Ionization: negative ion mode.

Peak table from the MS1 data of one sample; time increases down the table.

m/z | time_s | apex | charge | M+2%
360.714 | 174 | 2.8e1 | - | -
244.844 | 174 | 2.1e1 | - | -
243.852 | 174 | 1.6e1 | - | -
503.728 | 175 | 1.6e1 | - | -
187.880 | 177 | 2.1e1 | - | -
184.881 | 177 | 1.6e1 | - | -
166.880 | 177 | 1.5e1 | - | -
272.786 | 178 | 1.6e1 | - | -
247.930 | 179 | 2.1e1 | - | -
429.796 | 179 | 2.0e1 | - | -
192.882 | 179 | 1.1e1 | - | -
140.894 | 180 | 3.0e1 | - | -
362.706 | 180 | 2.8e1 | - | -
144.890 | 180 | 2.5e1 | - | -
453.665 | 180 | 2.5e1 | - | -
246.932 | 182 | 3.1e1 | - | -
142.891 | 183 | 1.9e1 | - | -
248.840 | 185 | 3.5e1 | - | -
669.827 | 185 | 3.4e1 | - | -
298.776 | 188 | 2.8e1 | - | -
246.928 | 191 | 3.1e1 | - | -
246.846 | 191 | 2.5e1 | - | -
145.892 | 191 | 2.1e1 | - | -
401.796 | 191 | 1.5e1 | - | -
301.776 | 193 | 2.9e1 | - | -
247.931 | 193 | 1.8e1 | - | -
554.619 | 193 | 1.3e1 | - | -
148.896 | 195 | 2.0e1 | - | -
448.650 | 195 | 1.9e1 | - | -
137.003 | 195 | 1.9e1 | - | -
144.891 | 196 | 2.7e1 | - | -
310.774 | 197 | 3.4e1 | - | -
299.776 | 197 | 2.1e1 | - | -
218.816 | 198 | 2.0e1 | - | -
246.929 | 203 | 2.8e1 | - | -
246.924 | 204 | 3.4e1 | - | -
190.882 | 205 | 1.9e1 | - | -
240.857 | 206 | 3.5e1 | - | -
447.665 | 206 | 2.3e1 | - | -
102.929 | 206 | 1.3e1 | - | -
188.878 | 207 | 1.4e1 | - | -
246.849 | 209 | 2.9e1 | - | -
299.775 | 209 | 2.5e1 | - | -
143.895 | 210 | 2.5e1 | - | -
234.862 | 210 | 1.3e1 | - | -
585.567 | 210 | 1.0e1 | - | -
366.716 | 211 | 2.2e1 | - | -
242.855 | 212 | 3.0e1 | - | -
365.705 | 213 | 2.2e1 | - | -
217.818 | 213 | 1.3e1 | - | -
243.857 | 214 | 1.9e1 | - | -
187.881 | 214 | 1.8e1 | - | -
218.821 | 214 | 1.6e1 | - | -
137.003 | 215 | 2.8e1 | - | -
436.666 | 215 | 1.4e1 | - | -
239.862 | 215 | 1.2e1 | - | -
148.893 | 216 | 2.3e1 | - | -
296.780 | 216 | 1.9e1 | - | -
493.699 | 216 | 9.7e0 | - | -
503.588 | 216 | 9.1e0 | - | -
238.863 | 217 | 1.9e1 | - | -
190.879 | 218 | 2.2e1 | - | -
394.815 | 218 | 1.8e1 | - | -
202.882 | 219 | 2.8e1 | - | -
140.892 | 219 | 2.2e1 | - | -
174.890 | 219 | 1.7e1 | - | -
533.700 | 221 | 1.6e1 | - | -
531.693 | 222 | 2.2e1 | - | -
359.711 | 222 | 1.5e1 | - | -
234.862 | 222 | 1.2e1 | - | -
246.925 | 228 | 3.1e1 | - | -
694.870 | 233 | 2.1e1 | - | -
674.857 | 234 | 3.3e1 | - | -
137.003 | 235 | 2.9e1 | - | -
250.933 | 236 | 3.2e1 | - | -
144.890 | 237 | 3.5e1 | - | -
244.847 | 237 | 3.1e1 | - | -
247.932 | 237 | 2.5e1 | - | -
140.891 | 238 | 1.9e1 | - | -
299.777 | 241 | 2.6e1 | - | -
322.743 | 241 | 1.6e1 | - | -
220.821 | 242 | 2.7e1 | - | -
448.664 | 242 | 2.0e1 | - | -
310.772 | 244 | 3.4e1 | - | -
364.713 | 244 | 3.4e1 | - | -
747.221 | 244 | 2.2e1 | - | -
320.745 | 244 | 1.9e1 | - | -
270.852 | 245 | 2.1e1 | - | -
394.811 | 245 | 1.0e1 | - | -
357.703 | 246 | 1.3e1 | - | -
648.638 | 247 | 3.3e1 | - | -
1343.316 | 247 | 3.1e1 | - | -
1359.312 | 247 | 2.5e1 | - | -
312.776 | 247 | 2.2e1 | - | -
362.708 | 249 | 2.5e1 | - | -
190.881 | 249 | 2.0e1 | - | -
146.894 | 250 | 3.0e1 | - | -
116.923 | 250 | 1.5e1 | - | -
238.858 | 252 | 2.0e1 | - | -
838.946 | 253 | 3.5e1 | - | -
401.796 | 253 | 1.6e1 | - | -
102.931 | 255 | 2.0e1 | - | -
243.848 | 255 | 1.6e1 | - | -
529.695 | 257 | 1.9e1 | - | -
144.892 | 258 | 3.3e1 | - | -
143.892 | 258 | 2.8e1 | - | -
390.797 | 258 | 2.2e1 | - | -
184.879 | 258 | 1.4e1 | - | -
247.931 | 258 | 1.4e1 | - | -
202.885 | 259 | 2.4e1 | - | -
244.847 | 260 | 3.1e1 | - | -
489.087 | 261 | 3.3e1 | - | -
102.936 | 261 | 2.9e1 | - | -
533.694 | 262 | 2.0e1 | - | -
243.853 | 262 | 1.8e1 | - | -
322.743 | 262 | 1.6e1 | - | -
310.774 | 263 | 3.3e1 | - | -
298.783 | 263 | 3.0e1 | - | -
340.847 | 263 | 2.3e1 | - | -
142.891 | 264 | 2.1e1 | - | -
452.668 | 265 | 1.7e1 | - | -
116.923 | 266 | 1.7e1 | - | -
101.962 | 269 | 1.5e1 | - | -
137.003 | 272 | 2.7e1 | - | -
247.930 | 272 | 2.2e1 | - | -
163.886 | 273 | 2.0e1 | - | -
244.852 | 274 | 2.8e1 | - | -
296.778 | 277 | 2.4e1 | - | -
166.885 | 277 | 1.8e1 | - | -
591.042 | 280 | 2.3e1 | - | -
238.856 | 281 | 2.3e1 | - | -
418.777 | 281 | 2.1e1 | - | -
363.710 | 282 | 3.2e1 | - | -
360.712 | 282 | 2.8e1 | - | -
358.717 | 282 | 1.9e1 | - | -
140.894 | 284 | 2.7e1 | - | -
429.790 | 284 | 2.2e1 | - | -
142.890 | 284 | 2.1e1 | - | -
310.774 | 285 | 3.4e1 | - | -
585.178 | 285 | 2.5e1 | - | -
238.860 | 285 | 2.2e1 | - | -
148.892 | 285 | 1.5e1 | - | -
301.781 | 287 | 2.6e1 | - | -
220.820 | 287 | 2.4e1 | - | -
247.926 | 287 | 1.6e1 | - | -
457.774 | 287 | 1.5e1 | - | -
935.896 | 290 | 3.2e1 | - | -
243.849 | 292 | 3.2e1 | - | -
210.899 | 292 | 2.6e1 | - | -
188.881 | 293 | 3.1e1 | - | -
666.832 | 296 | 2.2e1 | - | -
218.822 | 300 | 2.0e1 | - | -
723.011 | 301 | 3.0e1 | - | -
163.887 | 301 | 1.7e1 | - | -
246.928 | 303 | 2.8e1 | - | -
202.883 | 303 | 2.6e1 | - | -
142.893 | 303 | 2.3e1 | - | -
166.886 | 303 | 2.2e1 | - | -
270.855 | 304 | 2.2e1 | - | -
239.869 | 304 | 1.9e1 | - | -
807.249 | 304 | 1.4e1 | - | -
360.706 | 305 | 2.0e1 | - | -
192.880 | 305 | 1.3e1 | - | -
247.930 | 306 | 1.9e1 | - | -
480.671 | 306 | 1.4e1 | - | -
791.243 | 306 | 1.3e1 | - | -
429.785 | 307 | 2.6e1 | - | -
367.715 | 307 | 1.6e1 | - | -
250.937 | 308 | 3.3e1 | - | -
535.288 | 308 | 3.1e1 | - | -
140.893 | 310 | 2.8e1 | - | -
487.098 | 310 | 2.6e1 | - | -
324.736 | 310 | 1.4e1 | - | -
137.004 | 312 | 2.3e1 | - | -
247.927 | 312 | 1.4e1 | - | -
163.882 | 313 | 1.8e1 | - | -
439.665 | 313 | 1.6e1 | - | -
506.615 | 313 | 1.6e1 | - | -
601.246 | 313 | 1.2e1 | - | -
529.706 | 314 | 1.6e1 | - | -
390.812 | 314 | 1.4e1 | - | -
248.928 | 315 | 2.9e1 | - | -
250.929 | 315 | 2.5e1 | - | -
101.965 | 315 | 1.9e1 | - | -
148.897 | 316 | 2.2e1 | - | -
296.784 | 316 | 1.6e1 | - | -
222.817 | 316 | 1.2e1 | - | -
759.221 | 317 | 3.0e1 | - | -
364.706 | 317 | 2.9e1 | - | -
270.856 | 317 | 2.6e1 | - | -
401.793 | 317 | 1.8e1 | - | -
875.235 | 318 | 3.2e1 | - | -
142.889 | 318 | 2.5e1 | - | -
244.847 | 320 | 3.2e1 | - | -
190.883 | 320 | 1.9e1 | - | -
401.786 | 321 | 1.5e1 | - | -
179.100 | 322 | 3.2e1 | - | -
137.001 | 324 | 2.5e1 | - | -
367.725 | 325 | 1.7e1 | - | -
240.858 | 327 | 3.2e1 | - | -
248.926 | 327 | 3.0e1 | - | -
418.781 | 327 | 1.7e1 | - | -
140.895 | 328 | 3.0e1 | - | -
246.854 | 328 | 2.3e1 | - | -
218.823 | 329 | 2.2e1 | - | -
248.853 | 329 | 1.6e1 | - | -
682.572 | 329 | 1.3e1 | - | -
299.780 | 330 | 3.0e1 | - | -
237.862 | 331 | 1.3e1 | - | -
429.794 | 332 | 2.1e1 | - | -
222.821 | 332 | 2.0e1 | - | -
320.741 | 332 | 1.7e1 | - | -
214.821 | 332 | 1.2e1 | - | -
220.821 | 333 | 2.8e1 | - | -
363.715 | 333 | 2.3e1 | - | -
137.003 | 333 | 2.3e1 | - | -
247.928 | 333 | 2.0e1 | - | -
452.654 | 334 | 1.5e1 | - | -
270.852 | 335 | 2.5e1 | - | -
531.683 | 335 | 2.2e1 | - | -
243.849 | 335 | 2.2e1 | - | -
340.847 | 335 | 2.2e1 | - | -
142.891 | 336 | 2.5e1 | - | -
296.781 | 337 | 2.4e1 | - | -
101.965 | 337 | 2.1e1 | - | -
102.934 | 337 | 1.8e1 | - | -
310.773 | 338 | 3.5e1 | - | -
248.931 | 338 | 3.4e1 | - | -
143.892 | 338 | 3.3e1 | - | -
401.791 | 338 | 1.8e1 | - | -
246.849 | 339 | 2.8e1 | - | -
145.892 | 339 | 2.6e1 | - | -
361.706 | 339 | 2.5e1 | - | -
523.325 | 339 | 1.8e1 | - | -
364.709 | 340 | 3.3e1 | - | -
246.928 | 340 | 2.4e1 | - | -
202.883 | 341 | 2.7e1 | - | -
238.861 | 341 | 2.4e1 | - | -
429.786 | 341 | 2.1e1 | - | -
239.860 | 343 | 1.5e1 | - | -
242.851 | 345 | 3.1e1 | - | -
180.936 | 346 | 1.8e1 | - | -
115.916 | 346 | 1.1e1 | - | -
310.768 | 349 | 2.9e1 | - | -
429.789 | 349 | 2.0e1 | - | -
523.331 | 350 | 3.0e1 | - | -
140.895 | 350 | 2.4e1 | - | -
186.884 | 350 | 1.1e1 | - | -
270.857 | 351 | 2.9e1 | - | -
184.887 | 351 | 1.4e1 | - | -
451.655 | 352 | 1.5e1 | - | -
494.705 | 353 | 3.0e1 | - | -
357.711 | 353 | 1.9e1 | - | -
326.820 | 353 | 8.1e0 | - | -
893.278 | 354 | 2.1e1 | - | -
320.746 | 354 | 2.1e1 | - | -
520.308 | 354 | 2.0e1 | - | -
174.889 | 354 | 1.8e1 | - | -
270.853 | 355 | 3.0e1 | - | -
363.703 | 355 | 3.0e1 | - | -
102.930 | 355 | 1.7e1 | - | -
501.280 | 356 | 3.1e1 | - | -
246.851 | 356 | 2.6e1 | - | -
190.881 | 356 | 2.4e1 | - | -
535.289 | 356 | 1.0e1 | - | -
364.711 | 357 | 2.9e1 | - | -
496.708 | 357 | 1.9e1 | - | -
239.859 | 357 | 1.5e1 | - | -
401.794 | 358 | 1.6e1 | - | -
244.847 | 359 | 3.4e1 | - | -
145.893 | 359 | 2.4e1 | - | -
200.885 | 359 | 1.7e1 | - | -
356.715 | 359 | 1.5e1 | - | -
217.824 | 359 | 1.4e1 | - | -
344.846 | 360 | 1.8e1 | - | -
222.814 | 360 | 1.7e1 | - | -
247.928 | 360 | 1.6e1 | - | -
237.862 | 360 | 1.5e1 | - | -
166.885 | 361 | 2.2e1 | - | -
694.076 | 362 | 2.2e1 | - | -
324.745 | 362 | 2.0e1 | - | -
340.843 | 363 | 2.2e1 | - | -
309.768 | 363 | 2.0e1 | - | -
444.664 | 363 | 1.7e1 | - | -
102.933 | 364 | 2.2e1 | - | -
163.886 | 365 | 2.0e1 | - | -
216.820 | 365 | 1.7e1 | - | -
250.932 | 366 | 3.2e1 | - | -
299.781 | 366 | 2.1e1 | - | -
166.880 | 366 | 1.6e1 | - | -
256.824 | 366 | 1.3e1 | - | -
115.913 | 366 | 1.2e1 | - | -
202.887 | 367 | 3.3e1 | - | -
450.664 | 369 | 2.5e1 | - | -
491.136 | 370 | 3.0e1 | - | -
532.689 | 370 | 2.5e1 | - | -
217.816 | 370 | 1.7e1 | - | -
316.858 | 370 | 1.6e1 | - | -
561.281 | 370 | 1.4e1 | - | -
893.174 | 370 | 1.4e1 | - | -
402.790 | 370 | 1.3e1 | - | -
246.848 | 371 | 2.9e1 | - | -
731.023 | 371 | 2.4e1 | - | -
204.881 | 371 | 1.2e1 | - | -
363.708 | 372 | 2.7e1 | - | -
490.757 | 372 | 2.1e1 | - | -
418.771 | 372 | 1.7e1 | - | -
192.881 | 372 | 1.3e1 | - | -
220.817 | 373 | 2.6e1 | - | -
663.207 | 373 | 1.4e1 | - | -
115.917 | 374 | 1.5e1 | - | -
300.777 | 375 | 3.3e1 | - | -
270.855 | 375 | 3.1e1 | - | -
238.857 | 377 | 3.1e1 | - | -
259.814 | 377 | 1.4e1 | - | -
457.770 | 377 | 1.4e1 | - | -
496.720 | 378 | 2.1e1 | - | -
102.929 | 378 | 1.9e1 | - | -
102.961 | 378 | 1.2e1 | - | -
745.004 | 379 | 2.5e1 | - | -
234.861 | 379 | 1.6e1 | - | -
667.040 | 380 | 2.6e1 | - | -
849.283 | 380 | 2.5e1 | - | -
115.915 | 380 | 1.4e1 | - | -
440.663 | 381 | 1.1e1 | - | -
320.742 | 382 | 2.0e1 | - | -
101.964 | 382 | 1.8e1 | - | -
847.138 | 383 | 3.2e1 | - | -
301.777 | 384 | 3.3e1 | - | -
519.289 | 384 | 2.6e1 | - | -
270.852 | 384 | 2.5e1 | - | -
246.850 | 384 | 2.4e1 | - | -
188.880 | 384 | 2.2e1 | - | -
187.879 | 384 | 1.8e1 | - | -
247.930 | 384 | 1.6e1 | - | -
217.826 | 384 | 1.5e1 | - | -
989.031 | 384 | 1.5e1 | - | -
200.882 | 384 | 1.3e1 | - | -
439.660 | 385 | 1.4e1 | - | -
180.931 | 385 | 1.0e1 | - | -
190.885 | 387 | 2.9e1 | - | -
222.818 | 387 | 1.7e1 | - | -
296.787 | 388 | 2.4e1 | - | -
142.892 | 388 | 2.3e1 | - | -
443.666 | 388 | 1.2e1 | - | -
163.883 | 389 | 2.2e1 | - | -
248.928 | 390 | 2.8e1 | - | -
190.881 | 390 | 2.5e1 | - | -
360.711 | 390 | 2.4e1 | - | -
174.892 | 390 | 1.8e1 | - | -
556.612 | 390 | 1.7e1 | - | -
452.654 | 390 | 1.5e1 | - | -
192.885 | 390 | 1.4e1 | - | -
370.719 | 390 | 1.4e1 | - | -
188.879 | 391 | 1.7e1 | - | -
142.888 | 391 | 1.6e1 | - | -
187.883 | 391 | 1.5e1 | - | -
357.708 | 391 | 1.4e1 | - | -
202.884 | 394 | 3.2e1 | - | -
246.848 | 394 | 2.9e1 | - | -
344.846 | 394 | 2.3e1 | - | -
166.883 | 394 | 2.2e1 | - | -
148.898 | 396 | 2.2e1 | - | -
259.816 | 396 | 1.9e1 | - | -
592.559 | 396 | 1.3e1 | - | -
270.856 | 397 | 3.5e1 | - | -
364.716 | 397 | 3.1e1 | - | -
531.700 | 397 | 2.9e1 | 1 | -
250.929 | 397 | 2.7e1 | - | -
366.723 | 398 | 2.6e1 | - | -
672.538 | 398 | 1.1e1 | - | -
368.723 | 399 | 2.1e1 | - | -
186.878 | 399 | 1.0e1 | - | -
102.932 | 400 | 2.2e1 | - | -
365.708 | 400 | 2.2e1 | - | -
137.002 | 400 | 2.2e1 | - | -
363.704 | 400 | 2.1e1 | - | -
401.796 | 400 | 2.0e1 | - | -
446.673 | 400 | 1.7e1 | - | -
257.824 | 400 | 1.1e1 | - | -
145.891 | 401 | 2.8e1 | - | -
459.752 | 401 | 1.1e1 | - | -
250.935 | 402 | 2.1e1 | - | -
200.888 | 402 | 1.9e1 | - | -
789.248 | 403 | 2.7e1 | - | -
316.745 | 403 | 1.8e1 | - | -
216.821 | 404 | 1.9e1 | - | -
166.886 | 404 | 1.8e1 | - | -
534.695 | 404 | 1.7e1 | - | -
158.931 | 404 | 1.3e1 | - | -
136.881 | 404 | 8.1e0 | - | -
220.821 | 405 | 2.8e1 | - | -
310.774 | 405 | 2.8e1 | - | -
366.706 | 405 | 2.3e1 | - | -
300.856 | 405 | 1.5e1 | - | -
243.851 | 406 | 2.0e1 | - | -
214.823 | 406 | 1.5e1 | - | -
202.885 | 407 | 3.1e1 | - | -
256.824 | 407 | 2.2e1 | - | -
401.787 | 407 | 2.2e1 | - | -
